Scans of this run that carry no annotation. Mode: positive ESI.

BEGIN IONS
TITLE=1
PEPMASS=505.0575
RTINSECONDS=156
86.055 6
136.010 20
229.044 100
230.003 5
230.046 11
249.039 11
277.022 4
END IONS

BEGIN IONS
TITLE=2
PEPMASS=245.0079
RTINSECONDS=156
98.012 8
103.004 1
120.022 50
121.025 4
126.016 2
130.985 1
148.005 1
152.991 5
153.997 31
155.001 2
172.027 5
217.027 9
218.031 1
245.008 100
END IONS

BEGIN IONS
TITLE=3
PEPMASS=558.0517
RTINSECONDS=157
125.992 3
171.064 4
199.046 4
263.008 29
264.011 4
360.013 100
361.016 22
362.018 2
END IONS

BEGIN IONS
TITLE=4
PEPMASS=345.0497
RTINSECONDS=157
86.053 25
110.016 100
116.013 25
137.997 6
165.980 6
178.045 31
183.059 9
217.042 5
223.045 46
229.041 56
230.043 7
234.007 5
251.026 77
252.029 11
END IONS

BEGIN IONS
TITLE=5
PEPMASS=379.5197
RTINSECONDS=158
84.003 23
102.004 59
118.027 100
120.021 54
143.047 54
171.028 48
199.009 31
217.027 88
226.990 60
229.005 40
245.007 77
268.032 51
326.009 23
344.010 80
END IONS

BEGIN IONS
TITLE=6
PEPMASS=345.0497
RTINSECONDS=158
86.054 30
110.016 100
111.018 6
116.012 42
137.998 12
165.979 15
178.046 26
183.058 6
217.042 8
223.045 45
229.041 65
234.008 7
251.026 84
252.027 13
END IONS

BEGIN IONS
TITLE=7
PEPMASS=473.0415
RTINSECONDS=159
120.021 7
183.059 3
217.026 17
218.028 2
229.041 100
230.044 14
245.007 13
246.011 3
376.036 7
473.042 7
END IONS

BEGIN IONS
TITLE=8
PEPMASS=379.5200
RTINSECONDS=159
84.003 27
102.004 48
118.028 100
120.021 29
143.047 52
171.029 42
199.009 27
217.026 76
226.990 55
229.004 28
245.007 57
268.033 51
344.013 62
345.012 14
END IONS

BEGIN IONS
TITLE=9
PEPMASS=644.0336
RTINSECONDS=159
127.024 24
155.004 25
199.010 13
217.026 14
226.990 15
229.041 100
230.044 14
245.006 9
302.002 10
344.011 50
530.035 67
531.039 19
588.012 38
589.015 10
END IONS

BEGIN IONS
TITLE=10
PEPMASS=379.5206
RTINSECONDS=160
86.054 18
102.004 57
118.027 90
120.021 46
143.048 54
171.029 59
183.022 21
199.007 25
217.026 100
226.991 66
229.040 19
245.008 56
268.033 48
344.012 74
END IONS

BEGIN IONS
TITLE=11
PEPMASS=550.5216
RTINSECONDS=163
120.021 5
127.024 5
136.008 25
155.005 16
183.059 8
212.982 10
217.026 13
230.000 100
231.003 9
235.028 16
245.007 7
263.009 8
337.057 12
365.039 17
END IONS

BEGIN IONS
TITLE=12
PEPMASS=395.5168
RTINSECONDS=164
86.053 51
120.020 56
136.008 100
145.005 94
167.996 36
182.997 40
202.984 46
216.990 68
217.028 42
228.985 43
229.044 64
245.010 49
260.994 33
393.987 32
END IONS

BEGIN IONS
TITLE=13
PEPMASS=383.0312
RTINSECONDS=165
86.054 38
116.013 100
119.001 24
134.005 33
136.020 34
150.019 10
244.006 11
247.034 12
255.034 59
256.040 11
275.012 11
299.003 45
300.005 21
323.067 10
END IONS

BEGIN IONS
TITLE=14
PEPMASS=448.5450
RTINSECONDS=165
84.002 14
86.054 28
101.022 13
110.017 8
116.013 100
120.021 28
125.993 10
171.064 43
199.046 19
217.026 16
226.990 12
229.041 11
245.011 9
342.012 11
END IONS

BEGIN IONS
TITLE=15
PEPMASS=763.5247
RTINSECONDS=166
86.055 6
136.009 10
147.005 14
155.007 11
183.061 17
217.025 13
229.042 12
244.009 100
245.011 19
252.011 8
263.012 6
337.055 10
365.038 7
656.008 12
END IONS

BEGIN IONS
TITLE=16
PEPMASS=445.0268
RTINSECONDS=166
120.022 13
127.024 15
136.009 100
137.011 9
155.005 18
217.028 36
229.043 54
235.029 50
245.009 23
263.009 18
286.035 15
383.041 55
384.042 12
399.007 30
END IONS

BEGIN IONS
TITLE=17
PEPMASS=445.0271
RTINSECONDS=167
120.021 9
127.024 13
136.009 100
155.006 16
217.028 24
229.043 59
235.029 52
245.009 19
263.010 16
286.036 11
383.042 49
384.047 11
399.007 27
400.012 8
END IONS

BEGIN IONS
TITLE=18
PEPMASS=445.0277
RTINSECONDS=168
120.021 11
127.023 11
136.009 100
155.005 22
217.028 22
229.043 64
235.030 70
236.032 11
245.009 25
263.011 19
286.038 15
383.042 64
384.042 14
399.007 31
END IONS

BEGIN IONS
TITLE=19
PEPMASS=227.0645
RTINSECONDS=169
86.054 69
98.059 3
114.035 11
125.009 2
153.994 2
154.087 21
155.091 5
156.005 2
160.005 2
181.011 4
182.066 16
198.015 4
199.079 9
227.064 100
END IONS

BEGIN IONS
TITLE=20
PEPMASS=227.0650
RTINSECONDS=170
86.054 51
87.056 2
98.048 2
114.036 12
115.034 3
143.055 2
154.087 11
155.088 5
168.055 2
171.995 2
182.066 12
183.003 2
199.083 14
227.066 100
END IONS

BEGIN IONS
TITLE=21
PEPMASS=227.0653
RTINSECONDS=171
86.054 45
87.059 2
98.051 6
112.979 3
114.036 16
125.010 3
126.032 4
154.083 10
182.066 19
183.069 3
199.080 16
208.060 2
211.007 4
227.066 100
END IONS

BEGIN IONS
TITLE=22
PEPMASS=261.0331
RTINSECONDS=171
86.054 24
103.002 6
105.020 4
113.987 4
114.035 11
120.022 100
121.024 9
170.020 3
188.052 19
189.050 3
216.032 10
233.050 22
234.055 3
261.032 94
END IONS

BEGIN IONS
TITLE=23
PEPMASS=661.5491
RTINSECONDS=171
86.055 29
120.022 14
169.052 10
192.019 16
199.012 14
229.043 18
230.002 12
244.009 22
244.996 100
298.033 15
397.051 10
496.074 13
583.040 17
658.070 12
END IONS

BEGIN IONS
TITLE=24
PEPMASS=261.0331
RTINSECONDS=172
86.054 27
105.019 5
112.981 6
113.985 4
114.039 4
120.022 100
121.025 15
188.051 23
189.057 5
216.036 10
217.038 4
233.051 21
234.056 5
261.034 87
END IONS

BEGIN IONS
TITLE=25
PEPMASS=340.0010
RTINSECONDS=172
86.055 8
106.997 10
116.014 23
137.004 5
167.972 10
185.015 5
194.023 4
194.998 4
212.014 34
218.994 4
234.011 79
235.011 7
325.046 7
340.001 100
END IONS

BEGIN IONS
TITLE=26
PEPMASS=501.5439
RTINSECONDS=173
86.055 43
120.023 21
127.025 15
136.009 53
155.006 15
185.075 43
213.057 43
217.028 28
229.044 100
230.047 14
245.013 25
286.037 16
383.042 51
399.007 20
END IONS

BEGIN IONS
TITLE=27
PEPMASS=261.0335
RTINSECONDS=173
86.054 18
103.004 6
114.037 7
120.002 5
120.023 100
121.026 12
159.018 6
170.022 5
188.052 23
205.993 7
216.035 10
233.051 31
234.049 6
261.034 82
END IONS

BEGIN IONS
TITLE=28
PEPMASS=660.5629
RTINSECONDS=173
86.055 13
120.023 14
169.052 34
197.033 35
199.011 16
226.993 26
229.008 10
245.008 13
296.054 26
342.016 12
344.016 100
345.020 15
395.075 20
583.042 16
END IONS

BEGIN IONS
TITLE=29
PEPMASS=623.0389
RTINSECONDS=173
86.054 6
167.000 6
212.001 22
229.044 100
230.046 11
281.014 21
308.995 12
395.002 14
396.004 4
440.038 13
492.009 4
606.021 21
607.023 6
623.041 4
END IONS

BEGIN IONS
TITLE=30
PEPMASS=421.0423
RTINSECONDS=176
151.050 34
152.052 4
169.053 2
179.032 8
207.014 100
208.016 10
215.036 79
216.038 6
END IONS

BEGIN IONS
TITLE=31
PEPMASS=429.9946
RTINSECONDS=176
173.976 27
174.972 3
180.011 3
201.957 13
229.045 100
230.048 13
270.982 7
298.035 4
298.963 23
299.031 5
299.966 3
327.013 6
382.014 5
430.001 4
END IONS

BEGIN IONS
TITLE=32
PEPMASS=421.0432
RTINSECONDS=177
116.014 4
137.007 2
151.050 63
152.051 7
169.055 5
179.032 13
207.014 100
208.018 9
215.036 73
216.037 9
END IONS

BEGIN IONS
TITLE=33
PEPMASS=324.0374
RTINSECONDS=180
121.018 2
123.033 1
137.005 9
138.011 2
150.007 5
151.014 3
151.051 11
167.036 2
177.990 3
179.032 27
180.038 3
207.014 22
208.016 2
324.037 100
END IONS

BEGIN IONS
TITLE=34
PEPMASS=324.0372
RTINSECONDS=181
114.998 2
120.022 5
132.018 3
137.005 7
150.006 3
151.016 6
151.050 13
167.040 3
177.999 8
179.032 28
180.036 4
207.014 23
208.011 3
324.037 100
END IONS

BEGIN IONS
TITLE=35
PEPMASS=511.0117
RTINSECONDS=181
130.003 59
131.006 4
157.985 4
209.005 2
227.009 91
228.012 12
229.045 18
254.991 100
255.994 16
256.997 2
282.973 41
283.975 6
379.980 6
END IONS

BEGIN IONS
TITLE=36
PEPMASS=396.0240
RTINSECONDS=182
140.002 10
154.011 18
154.049 38
194.024 42
212.015 7
223.037 100
224.040 14
251.020 16
269.021 31
279.000 55
280.003 11
350.043 22
351.037 7
396.022 21
END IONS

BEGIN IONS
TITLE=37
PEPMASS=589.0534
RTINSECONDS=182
86.055 5
150.977 27
151.963 5
162.971 14
183.987 25
219.008 24
229.045 22
236.027 37
237.012 7
264.009 28
318.992 7
326.051 100
327.055 21
346.973 6
END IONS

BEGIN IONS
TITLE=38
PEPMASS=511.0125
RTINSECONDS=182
120.024 2
130.003 27
227.010 45
228.011 8
229.047 22
230.048 2
244.996 3
254.991 100
255.994 15
282.974 47
283.977 9
379.981 5
END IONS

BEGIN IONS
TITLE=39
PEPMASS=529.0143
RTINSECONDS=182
116.016 4
127.026 4
130.002 37
157.986 5
227.010 65
228.011 11
229.045 36
230.050 6
254.991 100
255.995 16
282.972 54
283.978 11
379.980 15
502.067 3
END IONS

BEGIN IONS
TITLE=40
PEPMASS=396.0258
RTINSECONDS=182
86.056 18
126.030 19
154.012 33
154.047 15
185.019 16
194.026 21
212.018 100
222.983 14
223.038 62
229.046 49
269.023 17
279.002 25
353.032 31
396.025 13
END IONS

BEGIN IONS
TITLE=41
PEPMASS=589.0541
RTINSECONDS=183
86.055 6
150.978 33
151.962 12
162.972 13
183.987 36
219.009 29
229.047 30
236.027 47
244.993 7
264.009 31
318.994 11
326.052 100
327.056 19
346.976 6
END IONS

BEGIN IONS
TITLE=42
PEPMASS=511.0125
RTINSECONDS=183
116.014 4
120.023 4
130.003 35
171.070 5
199.049 4
227.011 52
228.012 7
229.047 21
244.998 10
254.992 100
255.994 15
282.973 49
283.974 10
379.979 10
END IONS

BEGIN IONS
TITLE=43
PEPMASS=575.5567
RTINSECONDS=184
84.004 42
86.055 62
120.022 63
183.063 39
197.072 37
199.016 61
217.032 67
219.049 39
225.052 49
226.994 49
229.048 50
247.026 82
251.031 46
344.021 100
END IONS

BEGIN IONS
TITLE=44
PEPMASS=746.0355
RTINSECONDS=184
211.045 13
229.046 14
230.005 15
244.012 16
244.995 12
261.972 64
262.973 13
279.975 13
307.957 97
308.958 24
344.016 17
393.009 13
420.988 100
421.994 18
END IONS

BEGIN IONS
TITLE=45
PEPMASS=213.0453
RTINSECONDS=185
86.057 3
121.045 3
126.956 3
134.907 2
142.013 2
149.061 3
153.994 2
165.002 2
167.062 3
185.025 2
185.082 3
203.015 4
211.043 3
213.045 100
END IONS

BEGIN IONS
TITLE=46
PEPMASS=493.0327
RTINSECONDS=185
124.015 7
194.026 100
195.029 11
215.037 5
223.038 60
224.040 8
251.021 6
269.020 11
279.002 47
280.005 6
348.027 14
376.008 16
447.049 10
493.030 10
END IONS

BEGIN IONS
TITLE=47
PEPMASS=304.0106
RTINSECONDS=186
129.010 8
132.020 14
170.985 13
186.001 8
188.055 41
189.062 8
192.014 12
229.971 100
230.976 21
234.038 25
235.046 11
286.006 56
287.009 14
304.011 42
END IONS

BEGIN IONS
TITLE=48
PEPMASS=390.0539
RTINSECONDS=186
105.020 9
117.004 5
120.024 22
130.004 7
132.018 40
188.054 100
189.055 13
231.038 8
245.049 24
273.031 33
274.035 6
277.024 90
278.028 11
390.054 52
END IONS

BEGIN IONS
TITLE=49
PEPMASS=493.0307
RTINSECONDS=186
116.015 16
154.050 14
194.026 92
195.027 11
215.040 13
223.039 65
229.045 30
279.003 100
280.007 22
348.023 28
376.008 36
377.012 17
447.047 19
493.029 22
END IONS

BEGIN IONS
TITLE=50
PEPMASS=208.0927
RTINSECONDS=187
77.020 11
107.018 15
115.057 100
134.029 11
135.025 13
138.064 10
139.973 11
142.011 11
147.018 9
148.978 10
166.062 10
182.018 20
191.076 15
192.075 18
END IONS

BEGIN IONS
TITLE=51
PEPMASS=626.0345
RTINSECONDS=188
116.016 14
159.975 14
177.977 74
183.063 38
187.957 14
205.959 54
211.045 51
273.006 100
274.010 14
300.988 48
326.054 74
397.995 55
398.998 14
511.026 14
END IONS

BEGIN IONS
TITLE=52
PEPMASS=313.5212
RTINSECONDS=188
86.056 19
116.016 91
122.039 5
131.993 6
159.975 11
177.977 65
178.978 6
183.062 9
187.957 7
205.960 45
273.006 100
274.009 15
300.989 54
301.990 9
END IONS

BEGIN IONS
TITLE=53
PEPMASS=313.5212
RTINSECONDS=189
86.055 21
116.015 78
117.017 5
159.975 12
177.977 76
178.979 8
183.064 9
187.958 7
205.959 57
206.962 7
273.006 100
274.009 10
300.988 67
301.990 10
END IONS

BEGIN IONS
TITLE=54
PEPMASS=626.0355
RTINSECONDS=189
116.016 14
177.977 48
183.063 39
205.959 41
211.045 74
273.006 94
274.008 13
300.988 66
301.990 11
326.054 100
327.057 16
397.996 81
398.998 20
511.025 19
END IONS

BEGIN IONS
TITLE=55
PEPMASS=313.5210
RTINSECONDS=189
86.056 17
116.015 65
117.020 5
120.026 10
159.975 10
177.978 83
178.979 7
183.060 6
187.957 9
205.959 50
273.007 100
274.011 8
300.988 59
301.992 8
END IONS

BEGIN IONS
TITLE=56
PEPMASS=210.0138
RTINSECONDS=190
86.056 66
98.007 18
107.996 33
114.037 32
136.049 68
138.062 29
145.930 21
153.032 19
153.987 18
157.979 16
164.030 91
182.032 100
183.036 25
183.066 30
END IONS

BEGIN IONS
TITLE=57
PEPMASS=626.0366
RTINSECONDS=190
116.016 16
177.977 66
183.063 36
187.957 13
205.959 55
211.045 56
229.049 13
273.007 100
300.988 51
326.054 80
327.058 15
397.997 64
398.998 14
511.025 16
END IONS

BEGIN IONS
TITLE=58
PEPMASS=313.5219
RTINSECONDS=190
86.056 19
116.016 48
117.018 7
120.024 18
159.977 12
177.977 48
178.981 10
183.063 12
186.011 6
205.958 33
273.006 100
274.011 13
300.988 44
301.991 9
END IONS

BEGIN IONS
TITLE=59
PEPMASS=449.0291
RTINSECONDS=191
122.998 14
169.052 7
179.034 73
180.036 6
207.013 9
215.038 100
216.040 8
234.997 76
235.034 6
236.003 10
331.999 5
403.049 7
447.050 9
449.027 7
END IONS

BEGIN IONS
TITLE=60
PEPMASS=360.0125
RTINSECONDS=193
102.992 28
156.007 37
166.993 17
168.003 29
179.996 19
244.013 13
270.023 87
271.025 21
282.018 52
296.032 16
300.019 88
314.031 28
358.078 16
360.009 100
END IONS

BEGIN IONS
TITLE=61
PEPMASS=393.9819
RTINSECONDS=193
91.012 25
102.990 34
156.009 37
166.995 18
167.999 26
291.992 22
303.992 78
305.000 17
315.989 40
329.997 16
333.989 100
347.993 17
392.047 38
393.980 85
END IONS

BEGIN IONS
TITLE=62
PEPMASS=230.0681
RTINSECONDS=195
83.044 6
86.055 75
87.060 4
99.034 37
100.037 4
104.003 6
119.036 4
125.015 19
132.039 100
163.013 7
181.012 45
183.069 7
184.043 4
189.981 4
END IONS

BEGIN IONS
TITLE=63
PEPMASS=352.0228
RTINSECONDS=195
86.061 4
116.013 4
120.024 4
123.000 8
137.044 9
167.008 3
179.035 43
180.035 4
194.025 6
207.057 4
234.998 100
236.000 14
279.079 5
352.024 55
END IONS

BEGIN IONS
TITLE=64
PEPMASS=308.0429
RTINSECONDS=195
91.010 6
118.991 5
122.988 5
127.052 6
136.012 53
137.016 4
146.974 5
149.004 5
164.977 31
181.997 100
183.002 6
192.051 3
262.059 3
306.076 5
END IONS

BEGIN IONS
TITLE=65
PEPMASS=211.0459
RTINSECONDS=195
80.997 2
85.000 2
86.056 15
98.018 4
110.013 3
114.040 7
138.062 6
143.927 2
154.000 3
155.000 3
155.086 5
188.005 3
189.982 3
211.047 100
END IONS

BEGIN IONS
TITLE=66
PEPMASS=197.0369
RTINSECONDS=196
95.041 3
97.017 3
124.055 3
137.011 4
141.073 13
151.051 3
152.993 3
153.887 3
153.985 3
154.004 9
162.011 3
169.051 6
178.027 3
197.037 100
END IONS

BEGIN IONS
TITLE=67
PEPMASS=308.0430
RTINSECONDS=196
86.056 5
91.011 5
118.991 10
122.987 13
127.050 6
136.012 73
137.015 10
146.976 5
164.979 32
165.983 4
181.998 100
182.998 9
306.040 7
306.075 6
END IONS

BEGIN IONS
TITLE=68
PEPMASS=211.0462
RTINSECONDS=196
86.055 33
87.058 5
97.986 4
98.014 20
114.042 4
128.011 4
139.068 9
152.998 3
154.006 6
155.005 5
155.080 4
183.066 18
194.030 6
211.047 100
END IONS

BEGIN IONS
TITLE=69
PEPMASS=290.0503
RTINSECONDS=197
86.056 5
110.020 4
116.016 11
148.016 4
167.975 8
178.050 6
203.984 6
205.994 4
247.015 5
248.024 34
249.028 4
262.073 5
288.036 5
290.052 100
END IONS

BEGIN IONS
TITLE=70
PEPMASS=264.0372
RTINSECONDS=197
99.035 12
103.006 2
120.025 100
121.027 5
148.990 4
166.009 99
167.012 11
218.052 3
END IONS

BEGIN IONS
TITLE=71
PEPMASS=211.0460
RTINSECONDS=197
86.057 10
98.014 2
114.037 4
131.012 2
138.062 5
139.052 2
142.040 2
154.005 9
164.993 2
166.063 2
167.997 2
176.984 3
183.063 10
211.047 100
END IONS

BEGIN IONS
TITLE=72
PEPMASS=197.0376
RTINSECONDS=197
87.059 5
98.014 24
120.032 6
124.052 7
124.069 5
126.030 4
137.008 4
141.073 7
154.003 7
161.057 6
169.054 11
174.892 4
178.964 4
197.039 100
END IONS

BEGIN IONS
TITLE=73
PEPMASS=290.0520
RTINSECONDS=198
110.021 29
116.017 17
156.008 9
163.977 8
203.981 9
204.990 14
223.054 8
247.017 8
248.024 50
251.035 19
252.045 10
262.077 8
270.976 9
290.052 100
END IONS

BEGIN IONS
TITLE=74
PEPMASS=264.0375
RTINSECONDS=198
99.034 9
103.005 3
120.025 86
121.027 10
148.987 3
166.010 100
167.011 11
218.058 4
264.041 2
END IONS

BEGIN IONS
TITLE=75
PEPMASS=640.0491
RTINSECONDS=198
116.017 29
183.065 44
191.989 83
192.989 16
211.047 68
212.048 14
219.970 71
287.017 98
315.002 64
326.056 100
327.060 15
360.027 20
412.007 65
413.010 19
END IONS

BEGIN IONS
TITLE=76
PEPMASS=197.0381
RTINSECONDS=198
74.894 5
98.015 12
100.041 5
110.029 4
124.054 10
131.117 5
134.992 5
135.976 4
136.016 6
141.074 7
153.999 6
169.053 9
190.954 4
197.036 100
END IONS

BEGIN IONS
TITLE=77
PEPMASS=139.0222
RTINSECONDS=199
96.020 8
96.041 8
104.988 7
108.997 6
109.024 14
110.020 8
121.019 69
122.026 4
122.994 4
139.021 100
END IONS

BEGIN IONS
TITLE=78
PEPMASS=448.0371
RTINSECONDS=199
118.032 11
120.026 100
168.001 8
168.996 13
170.019 11
183.008 6
187.986 10
206.022 8
216.001 11
265.031 6
317.010 7
374.023 6
420.000 17
421.001 11
END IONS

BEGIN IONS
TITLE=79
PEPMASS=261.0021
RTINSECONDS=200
86.057 20
105.021 13
106.999 37
120.025 100
136.011 18
143.927 22
145.013 13
160.946 15
166.015 21
171.939 14
188.054 18
237.019 13
241.025 13
261.005 74
END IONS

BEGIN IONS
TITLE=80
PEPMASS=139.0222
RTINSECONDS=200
93.033 6
94.030 5
95.039 8
95.872 6
97.966 6
109.023 12
121.020 33
121.050 6
125.989 9
139.022 100
END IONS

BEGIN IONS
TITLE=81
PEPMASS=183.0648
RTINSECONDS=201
80.011 100
94.022 26
126.956 26
132.919 17
136.049 82
137.913 19
139.045 24
140.003 16
140.890 17
154.073 16
158.925 14
159.895 42
159.979 14
169.974 14
END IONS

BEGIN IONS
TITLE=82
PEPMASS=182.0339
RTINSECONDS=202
80.012 56
85.032 11
86.055 17
94.022 15
122.020 11
129.919 11
136.048 34
141.006 14
141.890 17
159.893 33
160.966 11
163.999 14
168.981 29
182.035 100
END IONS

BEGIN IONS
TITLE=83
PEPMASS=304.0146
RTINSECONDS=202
140.958 10
153.047 10
159.021 11
170.986 10
185.023 15
188.059 22
229.976 100
230.976 11
234.043 10
258.034 15
261.004 16
276.023 15
286.010 86
304.015 20
END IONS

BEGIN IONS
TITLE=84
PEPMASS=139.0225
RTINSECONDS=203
103.009 5
104.007 5
108.020 13
111.005 6
111.041 9
121.015 28
139.022 100
END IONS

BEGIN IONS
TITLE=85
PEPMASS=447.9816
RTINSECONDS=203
86.059 23
120.026 27
130.007 40
144.014 26
168.002 23
168.995 50
170.021 27
187.984 44
214.981 36
216.003 42
229.051 36
298.990 28
419.996 56
447.979 100
END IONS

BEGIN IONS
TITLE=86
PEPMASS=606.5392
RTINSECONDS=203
86.056 11
120.025 11
136.013 43
154.052 10
155.010 10
183.065 10
217.034 12
230.008 100
231.009 10
337.071 18
344.025 33
365.051 23
472.026 11
583.057 15
END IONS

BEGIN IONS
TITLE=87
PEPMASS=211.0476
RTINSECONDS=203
86.054 6
98.015 7
114.039 3
114.997 3
127.028 3
141.042 4
143.930 2
152.999 3
154.003 12
155.072 3
166.050 5
167.994 2
183.070 4
211.047 100
END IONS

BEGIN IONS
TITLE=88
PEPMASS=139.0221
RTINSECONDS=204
95.016 6
100.900 5
109.002 7
109.025 10
113.971 7
121.017 46
122.008 8
139.024 100
END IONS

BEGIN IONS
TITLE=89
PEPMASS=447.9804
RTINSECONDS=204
86.057 37
116.019 24
130.007 49
136.014 35
141.998 28
144.015 36
168.005 41
168.997 37
206.022 47
216.000 26
235.036 57
383.049 24
419.998 64
447.983 100
END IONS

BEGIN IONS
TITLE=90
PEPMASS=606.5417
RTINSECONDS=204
101.023 14
116.018 11
136.013 70
155.008 14
183.064 18
212.991 12
230.010 100
231.010 15
337.065 36
344.023 28
365.050 23
375.017 12
399.025 13
455.053 11
END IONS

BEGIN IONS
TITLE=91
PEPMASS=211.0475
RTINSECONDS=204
86.054 10
98.014 11
114.036 3
138.067 4
153.975 3
153.998 5
155.001 3
165.055 3
169.006 4
183.063 5
184.962 3
192.988 4
194.986 3
211.049 100
END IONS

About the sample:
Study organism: Escherichia coli
Instrument: maXis 4G
Run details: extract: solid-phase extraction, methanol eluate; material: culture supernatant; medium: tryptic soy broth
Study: AMG Bloom Attack
Keywords: bacteria, cultures, bloom
